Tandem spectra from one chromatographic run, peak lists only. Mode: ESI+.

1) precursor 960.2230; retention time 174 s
strong (>30%): 339.183 644.010
medium (5-30%): 323.183 340.189 341.202 342.199 343.210 645.011

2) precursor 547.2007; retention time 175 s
strong (>30%): 227.985 229.984 489.170 547.199
medium (5-30%): 228.988 289.106 303.121 324.149 337.160 338.153 340.133 346.161 349.137 352.046 354.045 355.050 363.132 369.165 386.030 388.025 422.161 451.158 467.145 479.188 487.658 492.139 516.178 517.203 525.183 537.194 538.188 538.691 540.171 540.675 541.170 541.673

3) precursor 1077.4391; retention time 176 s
strong (>30%): 1075.437 1077.438
medium (5-30%): 226.936 268.121 409.196 449.199 644.005 669.353 1063.377 1064.403 1065.380
weak (<5%): 317.160 388.031 541.167 819.978 835.722 841.990 1055.391

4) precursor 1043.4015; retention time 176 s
strong (>30%): 268.115 409.201
medium (5-30%): 215.101 225.107 229.984 242.097 243.117 269.114 298.142 308.148 326.156 365.172 383.184 386.032 388.030 391.191 410.205 427.213 428.212 498.097 499.100 500.098 501.102 581.137 583.137 669.328 670.326 924.318 926.316 927.321
weak (<5%): 120.055 167.061 261.111 344.174 582.139 925.335

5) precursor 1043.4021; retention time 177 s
strong (>30%): 243.098 243.117 268.117 409.202
medium (5-30%): 142.063 215.102 225.107 242.098 269.118 298.144 308.149 326.155 344.171 365.173 386.031 388.028 391.191 392.192 410.205 427.214 498.098 499.103 500.097 501.098 581.136 583.137 651.316 669.323 924.325 925.328 926.322 927.321
weak (<5%): 227.983 229.984 244.101 670.330

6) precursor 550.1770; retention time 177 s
strong (>30%): 227.985 229.983 289.106 363.136 386.030 388.029 489.173 540.172 540.671 541.169
medium (5-30%): 228.989 267.093 298.114 327.126 328.112 340.137 349.142 354.133 372.141 377.104 387.031 389.032 395.115 398.657 481.656 483.134 490.169 492.135 500.152 507.189 518.157 541.671 542.167 547.203 547.702 550.178

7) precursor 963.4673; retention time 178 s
strong (>30%): 209.111 420.162 421.164 422.160
medium (5-30%): 181.114 184.033 210.112 243.118 268.114 292.155 308.093 329.116 339.184 391.189 409.201 410.206 423.163 503.201 644.009 804.380 945.454 946.456 947.459
weak (<5%): 186.029 264.155 269.117 330.120 341.199 505.199 537.243 539.247 645.023 737.331 805.375 806.373 948.465

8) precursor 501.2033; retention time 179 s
strong (>30%): 184.033 308.092 501.203
medium (5-30%): 168.078 181.113 185.038 186.029 258.082 267.095 280.100 289.104 309.094 310.090 323.136 324.137 337.139 338.093 346.142 381.135 403.126 420.151 421.141 442.663 443.169 443.665 451.667 470.182 471.180 477.175 479.190 479.690 484.185 492.193 492.702 493.200 493.698

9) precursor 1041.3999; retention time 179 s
strong (>30%): 243.099 243.118 268.114 324.146 342.155 409.202 454.146 455.242
medium (5-30%): 158.059 215.100 225.106 229.983 244.110 298.155 308.148 326.155 329.118 343.162 386.036 388.031 391.192 410.207 427.209 455.158 456.148 498.098 500.099 669.327 767.364 868.403 870.410 924.322 927.322 957.382 1025.482 1026.487

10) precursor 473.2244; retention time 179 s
strong (>30%): 114.066 136.088 142.063 184.033 268.115
medium (5-30%): 86.066 119.056 143.068 153.118 157.062 181.114 182.113 184.085 185.036 185.079 186.030 186.128 196.094 209.108 224.088 225.107 243.124 250.102 264.154 308.092 308.149 321.145 330.118 331.119 339.701 340.205 344.693 353.704 391.192 409.200 420.170

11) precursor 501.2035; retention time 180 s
strong (>30%): 184.033 308.091 346.141 501.204
medium (5-30%): 186.029 258.095 259.080 280.099 289.105 292.117 301.124 309.098 310.090 311.086 314.133 315.129 323.137 337.134 371.141 372.663 420.149 421.140 430.655 442.658 443.168 451.663 452.175 452.676 470.178 477.170 478.172 479.690 480.181 492.197 492.694 493.194

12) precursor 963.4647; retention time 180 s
strong (>30%): 209.111 420.162
medium (5-30%): 181.114 184.032 210.113 243.119 268.116 292.153 329.115 339.182 341.197 391.190 409.201 421.167 422.161 423.163 503.202 644.010 804.371 945.454 946.457 947.457
weak (<5%): 86.068 142.063 153.116 167.059 186.030 264.158 308.093 308.148 410.204 645.009 737.331 806.350 927.446 948.465

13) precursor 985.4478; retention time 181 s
strong (>30%): 985.448
medium (5-30%): 268.115 409.202
weak (<5%): 181.111 397.189 410.198 622.047 644.009 941.425 942.421

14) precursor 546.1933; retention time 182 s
strong (>30%): 130.062 158.059 170.076 227.985 229.984 384.710 546.192
medium (5-30%): 159.062 185.072 187.103 215.101 220.116 226.139 230.985 243.096 254.136 298.165 324.147 328.189 342.155 352.044 354.045 359.155 366.207 368.154 373.065 385.213 393.718 410.231 437.231 449.137 455.243 468.259 487.153 512.283 537.186

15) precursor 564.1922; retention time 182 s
strong (>30%): 227.986 564.192
medium (5-30%): 229.984 341.140 363.155 377.152 386.031 386.157 388.029 479.187 484.139 504.652 505.653 517.204 533.174 541.181 541.683 542.178 542.678 554.188 554.689 555.189
weak (<5%): 120.056 130.062 220.081 230.985 294.118 303.124 312.130 354.150 355.141 389.033 483.138 532.166 533.675 555.690

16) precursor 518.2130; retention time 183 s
strong (>30%): 184.033 186.031 340.130 342.080 509.190
medium (5-30%): 72.048 158.096 167.059 212.030 224.084 229.984 258.085 268.116 280.102 302.116 331.130 343.082 344.079 345.131 354.127 363.137 397.131 421.136 459.661 460.162 460.658 477.173 487.176 496.177 496.685 509.690 510.193 510.689 515.190 516.178

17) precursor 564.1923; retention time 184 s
strong (>30%): 227.985 229.984 564.192
medium (5-30%): 158.061 230.986 281.107 303.121 341.133 354.143 355.133 363.151 386.035 386.153 388.031 389.032 434.128 479.187 496.651 517.205 532.176 533.171 541.176 542.181 542.680 554.185 554.693 555.183 555.691
weak (<5%): 332.141 377.150 386.667 422.169 511.161 518.202 541.676 556.185

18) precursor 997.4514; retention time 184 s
strong (>30%): 243.098 454.147 456.146
medium (5-30%): 120.055 184.032 186.030 187.104 215.101 244.100 268.116 326.140 329.116 391.189 409.201 410.204 455.152 457.149 537.188 838.358 979.438 980.441 981.439
weak (<5%): 167.060 216.104 250.104 269.118 298.143 308.150 392.193 538.189 539.180 571.231 737.325 839.363 840.358 982.447

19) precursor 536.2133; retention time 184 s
strong (>30%): 130.061 158.097 170.077 227.986 229.984 268.115
medium (5-30%): 72.049 113.046 140.081 142.064 158.059 185.073 186.093 187.100 215.102 220.116 224.088 228.990 254.136 269.117 280.101 298.147 324.151 326.145 332.118 354.047 354.132 373.064 375.065 383.708 384.208 386.033 388.030 392.710 515.182 531.164

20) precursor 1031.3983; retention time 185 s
strong (>30%): 1029.400 1031.397
medium (5-30%): 524.177
weak (<5%): 524.680 987.379

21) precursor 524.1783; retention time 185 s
strong (>30%): 227.985 229.984 352.044 354.043 515.182 524.179
medium (5-30%): 142.063 230.988 258.085 267.091 280.102 289.104 301.125 314.132 315.122 323.139 324.131 337.136 338.095 346.143 353.051 355.047 356.100 403.120 420.147 421.134 443.126 466.138 477.173 501.164 502.163 514.175 514.675 515.677 516.188

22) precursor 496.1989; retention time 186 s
strong (>30%): 114.065 136.088 142.062 227.986 229.983 268.115 353.699 391.189
medium (5-30%): 74.029 119.056 137.090 143.065 149.061 153.120 157.077 167.060 170.077 181.113 184.036 185.072 209.111 224.085 228.986 243.119 250.104 264.156 302.162 339.705 340.206 344.695 352.046 354.202 373.076 375.067 385.198 409.202

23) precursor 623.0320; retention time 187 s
strong (>30%): 540.004 623.032
medium (5-30%): 331.944 351.952 393.963 413.971 415.966 455.982 457.979 475.989 477.985 541.007 558.015
weak (<5%): 289.932 329.948 353.946

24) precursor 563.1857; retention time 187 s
strong (>30%): 227.984 229.983 386.031 563.184
medium (5-30%): 158.095 186.094 215.104 230.989 290.114 302.115 311.120 340.128 341.133 362.144 362.651 376.144 377.655 385.153 385.656 387.027 388.027 393.101 406.116 449.138 487.156 488.143 503.651 505.150 521.134 526.146 529.147 541.172 541.679 553.184 554.178 560.128

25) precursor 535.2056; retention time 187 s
strong (>30%): 114.065 142.063 227.986 229.985 386.031
medium (5-30%): 120.054 170.076 187.103 215.101 220.116 243.103 250.100 268.113 289.106 331.124 340.131 341.118 354.128 358.143 363.137 386.678 388.030 402.171 421.134 431.202 477.173 499.218 506.199 509.146 510.183 515.184 518.158 531.165 532.683 533.180 533.682

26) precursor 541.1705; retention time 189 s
strong (>30%): 227.986 229.984 388.029 541.170
medium (5-30%): 142.063 228.987 230.987 258.086 267.094 280.101 289.107 318.118 331.126 332.117 340.132 345.124 354.131 363.136 386.031 387.033 389.033 403.124 420.149 421.134 477.174 483.133 510.152 515.189 518.158 519.157 519.658 531.166 531.667 532.166 532.666 533.198

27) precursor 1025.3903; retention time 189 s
strong (>30%): 215.101 227.986 243.098 268.116 409.201 498.099 500.097
medium (5-30%): 120.055 142.063 158.074 167.060 187.104 216.104 229.984 244.102 269.119 298.143 308.150 326.141 373.068 375.065 391.190 410.204 499.102 501.101 581.137 583.137 882.314 1023.390 1025.392
weak (<5%): 179.063 250.103 327.143 781.278 783.281 884.302

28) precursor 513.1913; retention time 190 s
strong (>30%): 114.065 142.063 170.076 215.102 227.986 229.983 268.115 298.144
medium (5-30%): 74.028 120.056 153.044 158.074 167.060 171.078 179.062 187.103 224.085 225.107 228.992 230.987 243.117 250.103 253.122 269.119 326.141 356.697 361.691 362.189 370.694 371.198 373.067 375.063 386.035 391.189 409.204 482.235

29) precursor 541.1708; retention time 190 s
strong (>30%): 227.985 229.984 386.030 388.028 541.170
medium (5-30%): 120.054 142.063 230.986 258.084 267.094 280.101 289.107 318.121 331.127 332.116 340.132 354.131 363.136 387.035 389.033 403.124 420.148 421.134 477.175 482.133 510.151 515.190 518.158 518.659 519.158 519.657 531.165 531.665 532.166 532.668 533.198

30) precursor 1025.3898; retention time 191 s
strong (>30%): 215.101 243.097 268.114 409.203 498.099 500.098
medium (5-30%): 120.055 142.065 167.062 187.105 216.107 227.986 229.985 230.989 244.101 250.107 298.142 308.151 326.139 373.068 375.065 386.027 391.193 410.203 499.100 501.102 502.110 581.140 583.130 651.318 883.302 884.319 1021.442 1022.433 1023.403 1025.384

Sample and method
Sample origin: Cyanobacteria
Mass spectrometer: maXis
Method: C18 reversed phase, ESI, maXis Q-TOF
Dataset: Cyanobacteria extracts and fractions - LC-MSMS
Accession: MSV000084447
